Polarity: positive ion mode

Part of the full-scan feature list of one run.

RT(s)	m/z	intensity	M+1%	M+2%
211	273.955	7.1e3	-	-
211	100.112	6.4e3	-	-
212	599.880	7.1e3	-	-
212	601.859	6.5e3	26	-
212	177.952	5.8e3	-	-
213	171.149	2.7e4	8	-
213	199.189	4.4e3	-	-
213	544.030	9.1e3	-	-
213	724.698	5.6e3	102	-
213	713.048	1.5e4	-	-
213	621.392	1.2e4	61	-
213	185.117	5.2e3	-	-
214	678.771	6.3e3	-	-
214	543.775	6.2e3	68	-
214	236.999	5.6e3	-	-
214	623.869	5.3e3	63	-
214	847.960	4.9e3	72	-
214	255.945	1.4e4	-	-
214	648.767	4.6e3	62	-
215	643.407	1.1e4	66	-
215	645.879	6.0e3	64	-
216	695.881	3.3e4	72	-
216	476.908	2.1e4	72	-
216	714.857	1.5e4	67	-
216	706.871	1.4e4	78	-
216	613.341	1.1e4	55	-
216	665.420	1.1e4	61	-
216	667.895	5.4e3	-	-
216	236.168	5.9e3	-	-
217	177.950	5.4e3	-	-
217	464.303	5.4e3	76	-
217	149.060	1.6e4	9	-
217	234.081	1.5e4	-	-
217	199.130	7.2e3	-	-
217	295.049	5.4e3	-	-
217	217.104	5.1e3	-	-
218	646.575	3.0e4	44	-
218	646.323	2.1e4	119	-
218	118.065	9.8e3	-	-
218	687.426	9.1e3	76	-
218	656.059	5.0e3	51	-
218	655.812	4.3e3	90	-
218	861.423	7.4e3	143	-
219	709.442	8.7e3	86	-
219	478.976	8.1e3	-	-
219	480.625	6.3e3	70	-
219	711.920	4.8e3	67	-
219	473.301	4.5e3	70	-
219	331.203	8.6e3	-	-
219	234.203	4.6e3	-	-
220	493.650	1.1e4	66	-
220	731.455	9.1e3	62	-
220	495.634	6.2e3	-	-
220	272.933	8.3e3	-	-
220	97.991	4.5e4	-	-
220	123.040	1.3e4	-	-
220	218.151	5.9e3	-	-
221	508.324	1.1e4	73	-
221	509.976	9.7e3	70	-
221	502.653	4.8e3	75	-
221	885.271	4.4e3	-	-
221	737.069	4.3e3	-	-
221	884.678	1.3e4	-	-
221	884.480	1.2e4	-	-
221	737.236	1.1e4	102	-
221	884.882	1.1e4	-	-
221	753.470	9.3e3	68	-
221	342.079	8.9e3	-	-
221	885.078	7.1e3	-	-
221	884.274	4.3e3	-	-
221	737.403	1.3e4	70	-
221	703.572	4.9e3	-	-
222	126.991	5.0e3	-	-
222	523.001	1.4e4	71	-
222	524.653	1.0e4	77	-
222	775.482	8.0e3	92	-
222	82.014	6.0e3	-	-
222	236.999	5.7e3	-	-
223	239.969	7.5e3	-	-
223	797.493	8.1e3	66	-
223	532.006	5.0e3	75	-
223	537.674	1.4e4	93	-
223	539.328	1.2e4	79	-
224	177.953	5.5e3	-	-
224	784.580	4.2e3	-	-
224	552.351	1.7e4	86	-
224	554.002	1.2e4	84	-
224	820.009	5.6e3	-	-
225	337.227	1.2e4	25	-
225	61.008	5.4e3	-	-
225	567.027	1.7e4	83	-
225	841.519	6.6e3	87	-
225	568.680	1.4e4	80	-
225	199.188	4.8e3	-	-
225	570.330	4.7e3	-	-
225	142.976	3.4e4	-	-
225	326.083	2.6e4	19	31
225	112.978	1.2e4	-	-
226	184.002	1.4e4	-	-
226	863.531	6.0e3	89	-
